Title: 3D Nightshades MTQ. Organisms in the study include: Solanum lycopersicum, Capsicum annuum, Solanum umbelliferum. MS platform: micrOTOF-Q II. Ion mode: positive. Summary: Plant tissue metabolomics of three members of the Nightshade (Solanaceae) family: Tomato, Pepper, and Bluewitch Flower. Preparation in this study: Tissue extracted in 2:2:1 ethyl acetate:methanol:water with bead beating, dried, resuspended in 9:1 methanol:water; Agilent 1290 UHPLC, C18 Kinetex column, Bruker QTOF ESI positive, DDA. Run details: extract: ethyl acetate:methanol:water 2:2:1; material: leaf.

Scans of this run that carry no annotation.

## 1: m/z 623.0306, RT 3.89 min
mass,relative abundance
125.9933,6
204.9730,6
245.9361,11
246.9229,5
248.9256,5
267.9392,7
269.9397,11
274.9328,6
287.9500,10
289.9425,12
290.9301,7
291.9321,5
309.9492,7
311.9485,7
329.9570,5
331.9548,16
333.9522,6
349.9631,5
351.9620,10
352.9450,5
353.9593,5
371.9697,5
373.9655,6
393.9718,19
413.9762,18
415.9701,14
455.9830,16
457.9934,5
475.9938,24
477.9872,32
478.9885,6
540.0044,100
541.0074,10
558.0198,35
602.0240,5
623.0302,83

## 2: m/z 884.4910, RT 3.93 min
mass,relative abundance
121.1048,2
129.0546,8
147.0654,11
157.1034,2
163.0592,3
231.2070,2
239.1056,2
251.1744,4
253.1976,28
254.1980,3
255.0768,2
271.2077,12
272.2098,4
273.0966,2
293.1220,4
309.1150,4
395.2969,4
409.3012,2
413.3084,7
414.3339,14
415.3361,5
576.3889,5
619.5453,2
722.4465,2
723.4367,2
725.3629,3
738.4332,2
741.3782,4
825.4399,3
826.4265,2
867.4728,9
868.4907,8
869.5112,4
870.5121,2
882.5098,2
884.5012,100

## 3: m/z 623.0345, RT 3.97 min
mass,relative abundance
125.9925,8
245.9404,5
246.9231,5
247.9311,8
248.9243,4
267.9481,5
269.9395,12
274.9417,5
287.9503,8
288.9362,5
289.9450,22
290.9280,7
291.9429,5
311.9493,5
329.9690,5
331.9545,20
333.9534,5
351.9662,13
352.9464,5
353.9579,6
393.9699,23
395.9727,4
411.9836,5
413.9775,14
415.9718,14
455.9847,25
457.9832,4
475.9950,23
477.9894,40
478.9885,7
496.0003,4
540.0065,100
541.0135,12
558.0190,31
559.0181,4
623.0338,74

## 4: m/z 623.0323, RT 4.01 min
mass,relative abundance
125.9911,8
204.9728,4
243.9414,4
245.9392,7
246.9266,4
247.9303,11
248.9237,4
250.9149,4
267.9416,7
269.9395,11
287.9527,6
289.9479,10
290.9262,9
291.9362,6
309.9534,5
311.9516,7
329.9614,6
331.9566,15
333.9525,4
350.9526,4
351.9597,10
353.9577,5
354.9470,6
373.9619,5
393.9725,31
413.9773,14
415.9741,13
455.9871,17
457.9825,7
475.9968,16
477.9893,44
478.9806,6
540.0061,100
541.0061,12
558.0175,34
623.0330,83

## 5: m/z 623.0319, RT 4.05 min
mass,relative abundance
123.9964,5
125.9929,10
212.9174,5
228.9138,5
243.9456,5
245.9353,12
247.9353,11
250.9143,7
269.9405,14
274.9341,7
287.9502,13
289.9478,17
290.9301,12
291.9373,8
292.9282,7
309.9539,8
311.9505,7
329.9600,9
331.9532,17
349.9648,8
351.9654,12
353.9551,5
371.9695,7
393.9695,27
395.9629,5
413.9794,18
415.9708,13
455.9857,22
457.9881,7
475.9916,28
477.9894,39
478.9877,6
540.0071,100
541.0089,20
558.0167,39
623.0324,99

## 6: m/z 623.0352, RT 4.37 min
mass,relative abundance
125.9922,9
168.0016,6
204.9751,9
227.9924,8
245.9379,12
246.9228,6
247.9380,7
248.9781,6
267.9480,6
269.9416,16
274.9303,11
287.9484,8
289.9493,12
290.9265,13
291.9409,7
292.9238,8
309.9536,6
311.9472,8
331.9534,27
333.9548,6
351.9633,13
352.9440,7
373.9681,6
393.9708,31
395.9677,7
413.9774,17
415.9705,13
455.9887,20
457.9847,8
475.9922,25
477.9859,44
478.9798,7
540.0065,100
541.0074,16
558.0153,42
623.0317,84

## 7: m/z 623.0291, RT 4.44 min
mass,relative abundance
125.9922,11
186.9639,6
204.9728,5
212.9212,5
245.9380,9
247.9345,6
267.9399,5
269.9358,14
274.9346,8
287.9476,9
289.9439,15
290.9271,8
291.9386,6
309.9510,5
311.9517,6
329.9674,8
331.9587,15
349.9638,7
351.9619,16
352.9458,7
353.9564,5
373.9637,9
393.9723,33
413.9760,19
414.9651,6
415.9703,14
416.9673,5
455.9891,17
457.9855,7
475.9951,25
477.9860,43
478.9840,6
540.0070,100
541.0076,10
558.0151,34
623.0269,72

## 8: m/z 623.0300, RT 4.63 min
mass,relative abundance
125.9929,8
186.9637,4
208.9671,5
226.9808,6
229.9193,5
243.9494,5
245.9383,6
246.9221,6
247.9336,9
266.9295,6
267.9415,6
269.9387,7
274.9325,9
287.9536,7
289.9428,17
290.9287,7
291.9417,5
292.9247,6
311.9478,6
329.9616,5
331.9524,16
351.9626,13
353.9554,8
391.9703,4
393.9708,26
413.9818,16
415.9710,10
455.9863,22
457.9825,7
475.9928,26
477.9905,40
478.9844,5
540.0071,82
541.0030,13
558.0170,32
623.0300,100

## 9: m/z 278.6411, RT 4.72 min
mass,relative abundance
104.1100,21
112.9910,16
125.0025,67
128.9807,22
136.9332,49
154.9385,19
162.9483,23
166.0648,26
172.9534,41
180.9552,24
181.0194,27
184.0716,100
185.0753,19
192.9505,23
200.0115,12
228.9828,20
238.0944,12
240.0999,98
241.1009,21
245.1017,12
253.1170,15

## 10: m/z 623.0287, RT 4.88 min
mass,relative abundance
125.9942,7
245.9372,7
247.9340,6
248.9156,8
248.9853,6
267.9420,8
269.9406,12
274.9347,15
288.9309,6
289.9441,20
290.9267,9
291.9400,6
309.9562,7
311.9491,9
329.9575,5
331.9556,11
351.9620,11
352.9445,5
353.9526,10
371.9718,5
373.9691,5
391.9775,6
393.9706,32
395.9685,8
413.9761,17
415.9723,15
455.9869,23
457.9855,7
475.9921,19
477.9873,41
478.9854,5
540.0063,100
541.0049,14
558.0170,30
559.0193,6
623.0311,92

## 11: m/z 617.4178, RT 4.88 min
mass,relative abundance
91.0553,9
107.0841,16
133.1038,13
145.1003,23
159.1157,16
177.0993,10
197.1361,9
203.1450,13
209.1264,10
211.1418,9
221.1547,12
222.1516,10
223.1517,10
233.1551,12
246.9260,9
248.9134,10
269.1906,9
269.9303,10
273.1945,10
274.1964,10
287.2020,9
289.9444,10
309.9491,9
313.2122,10
393.9650,19
413.9745,17
415.9728,12
455.9794,8
475.9889,13
477.9897,15
485.3289,12
525.3592,100
526.3547,37
540.0003,56
558.0120,26
617.4196,84

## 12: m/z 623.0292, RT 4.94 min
mass,relative abundance
125.9887,5
204.9747,6
206.9707,6
245.9382,11
247.9332,11
254.9266,6
267.9427,6
269.9419,18
274.9344,9
285.9496,6
287.9531,7
289.9410,14
290.9300,9
291.9422,10
309.9502,11
311.9519,10
329.9647,7
331.9568,21
332.9476,5
333.9604,7
351.9624,13
353.9518,7
373.9719,10
393.9711,21
395.9645,7
413.9776,20
415.9733,14
455.9877,27
457.9869,7
475.9951,26
477.9875,36
478.9839,7
540.0067,100
541.0154,16
558.0180,37
623.0297,92

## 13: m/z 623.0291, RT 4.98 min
mass,relative abundance
186.9667,5
204.9765,5
208.9635,4
227.9312,5
243.9366,5
245.9387,9
247.9352,7
248.9175,9
267.9397,6
269.9417,11
274.9312,6
287.9496,12
288.9343,6
289.9457,12
290.9308,7
292.9243,7
309.9561,5
311.9539,5
329.9609,8
331.9602,15
351.9628,9
352.9464,5
353.9522,5
391.9765,5
393.9700,33
395.9589,4
413.9764,19
415.9732,16
455.9904,25
457.9834,9
475.9972,28
477.9902,43
540.0070,100
541.0084,13
558.0129,38
623.0312,87

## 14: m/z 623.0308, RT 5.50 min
mass,relative abundance
125.9923,5
204.9778,5
243.9387,5
245.9405,8
246.9256,5
247.9371,6
267.9436,9
269.9375,11
274.9325,11
287.9510,6
289.9427,15
290.9341,6
291.9399,9
292.9299,6
311.9512,5
329.9669,7
331.9550,17
333.9519,5
351.9624,12
373.9640,8
391.9785,5
393.9701,20
395.9598,6
413.9753,15
414.9634,5
415.9739,13
455.9855,23
457.9853,9
475.9931,30
477.9893,47
478.9919,7
494.0002,5
540.0047,100
541.0104,11
558.0183,31
623.0329,75

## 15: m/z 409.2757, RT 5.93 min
mass,relative abundance
91.0543,8
93.0695,16
95.0504,19
105.0719,17
106.0728,8
107.0897,13
113.0012,100
117.0731,7
121.0735,9
123.0861,13
131.0889,7
133.0956,6
142.0813,7
143.0876,8
145.1028,27
147.0910,8
151.0778,7
167.0770,10
169.0298,50
181.1000,8
182.1092,10
183.1130,8
184.1278,7
186.1131,8
188.1197,7
194.1103,6
195.1208,6
203.1473,10
213.1320,11
221.1566,7
222.1660,11
223.1458,6
225.1512,7
261.1708,10
286.1958,7
313.2657,6

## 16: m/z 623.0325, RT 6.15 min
mass,relative abundance
103.0075,5
125.9923,8
168.0031,7
227.9256,5
229.9273,5
245.9395,5
248.9136,6
266.9313,6
267.9425,6
269.9389,11
274.9334,6
287.9530,8
288.9324,6
289.9448,13
290.9331,10
291.9384,6
311.9466,7
329.9602,8
331.9593,16
333.9519,8
351.9602,15
373.9712,7
393.9731,33
411.9768,8
413.9758,12
415.9731,19
455.9845,25
457.9799,6
475.9923,24
477.9863,40
478.9882,6
493.9964,6
540.0042,100
541.0108,12
558.0182,31
623.0298,89

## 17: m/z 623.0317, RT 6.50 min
mass,relative abundance
125.9927,9
133.1021,9
157.1035,6
186.9685,8
204.9763,6
243.9459,8
245.9335,7
269.9349,12
274.9289,9
287.9529,14
289.9453,14
290.9310,7
291.9397,8
309.9473,5
311.9515,8
329.9576,9
331.9553,17
351.9601,15
353.9534,6
373.9659,6
393.9691,39
395.9688,8
411.9859,6
413.9756,20
414.9651,6
415.9680,20
455.9901,20
457.9820,8
475.9920,29
477.9903,45
494.0043,6
511.3454,6
540.0082,100
541.0082,9
558.0176,34
623.0330,80

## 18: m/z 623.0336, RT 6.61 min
mass,relative abundance
125.9922,7
186.9620,6
204.9752,6
206.9705,5
247.9350,7
265.9428,5
267.9442,8
269.9386,16
274.9380,7
287.9505,13
289.9420,13
290.9300,6
291.9430,7
311.9485,10
329.9602,7
331.9525,14
333.9485,7
349.9707,7
351.9621,15
352.9481,5
353.9664,5
373.9703,6
391.9752,8
393.9706,21
413.9705,11
415.9772,17
455.9868,22
457.9882,8
475.9906,29
477.9876,32
478.9904,5
540.0055,100
541.0061,14
558.0169,41
559.0223,6
623.0303,93

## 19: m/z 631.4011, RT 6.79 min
mass,relative abundance
91.0608,6
93.0695,3
95.0891,4
107.0845,15
108.0930,3
113.0004,6
119.0860,6
121.1035,6
122.1102,5
131.0817,4
133.1039,5
136.1215,5
161.0998,6
169.0273,5
175.1447,3
241.1767,17
251.1674,4
259.1860,8
261.2194,11
299.1869,3
335.2578,16
336.2617,5
445.3533,4
467.2360,5
468.2674,3
519.4024,100
520.4078,28
521.4063,6
523.2590,8
524.2734,3
539.2639,5
544.3571,3
566.2542,4
569.2744,6
627.2739,4
631.4025,6

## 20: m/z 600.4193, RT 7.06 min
mass,relative abundance
93.0708,19
105.0734,15
107.0871,17
119.0884,21
121.0980,22
131.0856,18
143.0851,15
145.1021,32
159.1175,21
161.0952,19
165.0919,56
171.1159,23
173.1329,16
183.1166,14
185.1347,15
197.1314,24
203.1454,25
221.1516,64
223.1419,30
237.1605,15
247.1678,20
249.1654,19
257.1876,16
273.1748,16
285.1822,16
286.1834,16
287.2041,16
291.2044,15
299.1963,22
491.3787,16
520.3465,15
535.2585,28
536.2665,24
595.2809,22
596.2814,76
597.2828,100

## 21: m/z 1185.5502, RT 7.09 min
mass,relative abundance
575.5161,2
589.2473,13
590.2550,8
591.2517,7
592.2715,5
593.2772,100
594.2779,40
595.2849,10

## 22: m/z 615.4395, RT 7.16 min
mass,relative abundance
95.0795,8
109.0719,8
111.0791,13
119.0860,13
121.1031,18
125.0631,9
133.1016,24
142.0759,9
147.1171,10
151.0775,14
159.1156,15
161.0970,13
169.1021,9
184.1281,8
187.1113,8
189.1301,8
221.1570,19
229.1525,8
247.1557,9
263.1715,14
287.1878,9
311.1957,9
460.2767,8
473.2032,9
474.1921,18
475.2016,9
503.3697,13
519.4058,29
520.4058,8
533.2596,26
557.1630,16
558.1844,11
561.2490,100
589.2507,9
593.2769,57
615.4313,24

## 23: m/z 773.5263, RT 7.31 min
mass,relative abundance
91.0561,10
93.0694,11
95.0839,7
105.0700,6
107.0843,4
109.1016,8
117.0699,4
119.0886,4
121.1005,5
125.0026,6
133.0981,6
135.1217,4
145.1051,4
147.1169,9
149.1319,4
157.1032,4
171.1105,6
184.0744,100
185.0755,12
232.2160,4
239.1820,5
242.1937,5
258.1913,5
259.2090,16
260.2047,8
261.2218,6
297.2535,4
305.2459,4
315.2304,5
333.2404,24
335.2562,29
336.2713,9
339.2686,4
369.2470,4
611.4681,21
612.4713,9

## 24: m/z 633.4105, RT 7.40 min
mass,relative abundance
91.0510,4
93.0696,6
95.0875,5
107.0884,4
109.0988,4
112.9996,5
119.0900,2
121.1057,3
147.1172,3
149.1311,5
161.1369,2
241.1838,7
245.2256,4
246.2354,2
259.1877,5
263.2420,9
264.2432,2
337.2723,20
421.2418,3
441.2747,2
503.2432,5
504.2454,3
521.4180,100
522.4202,46
523.4241,11
524.4339,2
535.2742,7
552.2737,10
561.2570,2
579.2592,9
580.2733,4
589.3959,2
595.2861,4
607.4109,2
619.4178,2
621.2808,4

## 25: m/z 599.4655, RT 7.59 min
mass,relative abundance
93.0712,10
95.0863,13
105.0728,11
107.0849,21
109.0968,12
119.0872,29
121.1002,14
123.1156,10
133.1025,20
135.1141,13
145.1024,24
147.1155,10
157.1005,10
161.1301,10
165.0917,11
185.1333,14
209.1283,17
221.1550,14
247.1764,15
261.2161,12
285.2146,12
286.1976,10
299.2235,10
312.2110,12
319.2299,10
321.2429,24
323.2552,11
335.2550,14
336.2581,9
337.2716,9
340.2382,11
440.2903,11
507.4079,12
581.4554,23
582.4581,13
599.4641,100

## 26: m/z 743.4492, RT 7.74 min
mass,relative abundance
95.0870,3
109.0956,5
111.0455,8
113.0030,3
121.1020,3
123.1147,2
133.1012,3
135.1131,2
137.0606,79
138.0645,7
147.1180,3
169.0239,2
175.1179,3
203.1809,9
213.1644,2
221.1903,4
231.1740,19
232.1819,4
249.1868,27
250.1879,4
259.1670,3
263.2384,3
277.1819,100
278.1849,15
295.1942,5
337.2733,9
338.2774,4
351.2188,7
575.4999,7
613.4488,27
614.4529,17
615.4457,4

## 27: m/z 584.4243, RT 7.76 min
mass,relative abundance
105.0728,22
107.0856,35
119.0870,70
121.1028,47
131.0841,29
133.1014,45
143.0853,26
145.1007,64
156.0926,22
157.1030,49
159.1109,38
167.1039,29
169.0999,28
183.1166,25
195.1158,37
197.1310,38
209.1340,25
215.1442,34
221.1465,30
233.1543,100
234.1548,32
273.1827,77
274.1880,25
285.1818,27
286.1931,32
297.1882,34
298.1937,24
299.2006,89
337.2167,23
351.2346,25
352.2404,75
353.2425,25
363.2284,26
365.2475,30
491.3459,27
504.3579,26

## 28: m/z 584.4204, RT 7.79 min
mass,relative abundance
91.0549,21
105.0698,50
107.0850,33
109.1023,19
119.0876,53
131.0855,20
133.1015,54
143.0862,27
145.1025,74
149.0999,19
157.1020,57
159.1167,33
171.1153,41
173.1286,22
183.1142,22
185.1353,36
187.1495,20
193.1084,23
195.1183,34
197.1324,32
199.1463,19
201.1353,22
209.1335,39
211.1447,33
221.1475,49
222.1425,19
223.1456,31
286.1922,22
299.2039,22
337.2167,20
352.2386,63
353.2438,28
412.2968,21
491.3471,40
504.3599,100
505.3646,33

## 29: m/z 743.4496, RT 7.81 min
mass,relative abundance
95.0876,5
109.1026,4
111.0467,7
113.0013,9
123.1203,9
134.1059,3
137.0606,60
138.0701,4
147.1182,5
163.1088,3
165.0921,4
189.1306,3
203.1808,7
204.1842,3
221.1904,6
231.1731,18
232.1738,4
249.1884,30
250.1885,5
259.1650,4
263.2405,3
277.1813,100
278.1856,27
279.2047,4
295.1884,3
337.2710,11
338.2767,5
351.2140,10
352.2212,3
575.4971,12
604.5593,3
613.4460,37
614.4553,15
615.4290,5
631.5623,6
632.5707,3

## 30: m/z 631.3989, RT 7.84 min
mass,relative abundance
91.0539,2
95.0848,28
96.0941,4
109.1004,3
110.1068,2
112.9992,10
119.0857,3
123.1161,4
133.1024,3
137.1307,4
147.1169,4
245.2268,2
257.1749,10
263.2361,14
264.2367,2
337.2744,17
338.2775,2
519.4032,100
520.4088,51
521.4086,10
522.4116,2

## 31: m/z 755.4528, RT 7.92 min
mass,relative abundance
91.0553,2
93.0702,5
95.0867,2
107.0844,2
111.0454,10
133.1005,2
137.0606,74
138.0615,5
149.0921,2
161.1012,3
165.0942,2
175.1118,3
184.0725,4
189.1304,2
193.1182,4
203.1772,14
213.1677,3
221.1906,4
231.1762,15
232.1746,3
241.1529,3
242.1673,2
249.1865,22
259.1837,3
261.2228,2
277.1815,100
278.1839,16
295.1872,6
335.2560,2
351.2099,4
352.2206,3
611.4340,19
612.4312,11
613.4438,3
643.4548,6
644.4834,3

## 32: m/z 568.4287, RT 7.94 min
mass,relative abundance
105.0707,61
107.0873,46
109.1010,29
119.0870,98
121.1025,49
131.0861,53
133.1010,78
135.1149,33
143.0868,48
145.1017,97
147.1169,50
157.1012,80
159.1199,56
169.1030,47
171.1182,70
173.1331,50
183.1184,63
185.1351,40
194.1086,30
195.1176,47
197.1343,62
198.1403,31
199.1498,33
207.1199,32
209.1331,80
211.1509,70
213.1627,33
217.1621,34
221.1363,34
223.1483,48
235.1487,30
237.1630,33
263.1807,31
283.2053,29
476.3650,100
568.4318,31

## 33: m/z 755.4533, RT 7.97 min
mass,relative abundance
93.0710,2
95.0860,4
109.0694,3
111.0469,5
113.0014,2
119.0881,2
121.1015,4
135.1139,3
137.0616,54
138.0656,2
147.1164,5
161.1058,3
163.1091,3
169.0274,2
175.1192,3
189.1308,2
203.1792,7
204.1850,3
213.1600,3
221.1885,3
231.1775,13
232.1786,3
241.1596,2
249.1876,19
250.1861,4
277.1814,100
278.1844,20
295.1908,5
331.2631,3
335.2585,3
351.2180,6
611.4305,24
612.4361,11
613.4391,2
643.4649,4
644.4609,2

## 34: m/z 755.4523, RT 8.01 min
mass,relative abundance
107.0862,6
109.0667,4
111.0462,5
121.0998,4
133.1013,7
135.1190,2
137.0604,62
137.1333,3
138.0626,6
147.1219,5
149.0936,3
161.0992,3
184.0763,6
203.1737,6
213.1683,5
221.1844,3
223.1529,3
231.1779,25
232.1713,4
241.1548,4
249.1879,27
250.1877,9
277.1790,100
278.1846,17
279.1902,5
295.1885,7
296.1940,3
313.2732,3
329.2521,2
331.2601,3
335.2546,3
351.2168,3
611.4321,28
612.4312,16
643.4646,6
644.4627,4

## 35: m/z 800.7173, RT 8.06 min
mass,relative abundance
95.0852,3
106.0775,3
109.0704,5
123.0846,4
125.0605,3
127.0786,6
139.0761,28
151.0788,5
177.0930,8
193.1173,3
209.1608,3
249.1518,6
250.1528,3
301.2907,13
305.2946,3
319.2990,28
320.3037,10
327.3083,3
345.3213,3
347.3286,37
348.3380,8
355.2995,5
373.3138,11
374.3157,4
399.3617,7
403.3584,7
417.3716,43
418.3823,10
419.3796,7
427.3602,10
445.3693,100
446.3721,32
447.3753,10
463.3759,85
464.3820,42
465.3898,6

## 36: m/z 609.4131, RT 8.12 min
mass,relative abundance
95.0871,4
107.0868,2
109.0994,4
113.0009,6
121.1037,2
149.1344,3
169.0277,7
239.2363,9
241.1797,7
257.2508,3
259.1910,6
313.2743,24
314.2793,6
497.4202,100
498.4221,43
499.4271,6
547.2755,2
607.2925,11

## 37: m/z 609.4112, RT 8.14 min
mass,relative abundance
93.0703,2
95.0860,6
97.1008,2
107.0857,4
109.1012,3
113.0005,7
123.1170,2
149.1351,4
169.0260,8
239.2361,8
241.1810,11
242.1846,2
257.2466,3
259.1923,4
313.2747,27
314.2769,5
495.4041,5
497.4200,100
498.4201,42
499.4270,6
547.2708,2
607.2889,7

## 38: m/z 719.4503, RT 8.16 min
mass,relative abundance
95.0857,3
109.0698,4
111.0450,9
113.0006,2
133.1031,3
135.1139,3
137.0604,63
138.0643,6
147.1133,3
151.0761,3
161.1017,3
169.0282,2
175.1129,2
203.1767,9
213.1646,4
221.1892,3
231.1745,16
239.2339,3
241.1557,2
249.1857,26
250.1909,4
275.1969,3
277.1797,100
278.1824,19
295.1917,4
313.2734,12
351.2117,5
589.4456,40
590.4480,22
591.4522,3

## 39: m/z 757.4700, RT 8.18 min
mass,relative abundance
95.0862,3
111.0452,5
113.0023,2
133.1024,3
135.1163,3
137.0613,59
138.0647,5
147.1170,4
161.0997,3
175.1161,3
179.1122,2
203.1800,7
213.1642,3
221.1930,2
231.1770,16
232.1808,2
249.1865,20
250.1902,5
277.1816,100
278.1847,14
279.1889,2
295.1919,5
337.2739,3
351.2185,3
613.4480,26
614.4514,11
615.4589,3
645.4716,4
646.4790,3

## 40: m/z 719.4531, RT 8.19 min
mass,relative abundance
109.0713,2
111.0462,5
113.0025,2
137.0607,49
138.0638,3
147.1115,2
149.0983,3
161.1045,2
163.1118,3
175.1178,2
203.1825,5
213.1645,3
221.1914,4
231.1751,15
232.1818,3
249.1886,18
250.1893,4
262.2542,10
263.2566,9
275.2007,3
277.1819,100
278.1845,15
295.1864,4
313.2738,10
314.2819,2
351.2165,5
589.4477,36
590.4514,20
591.4592,2
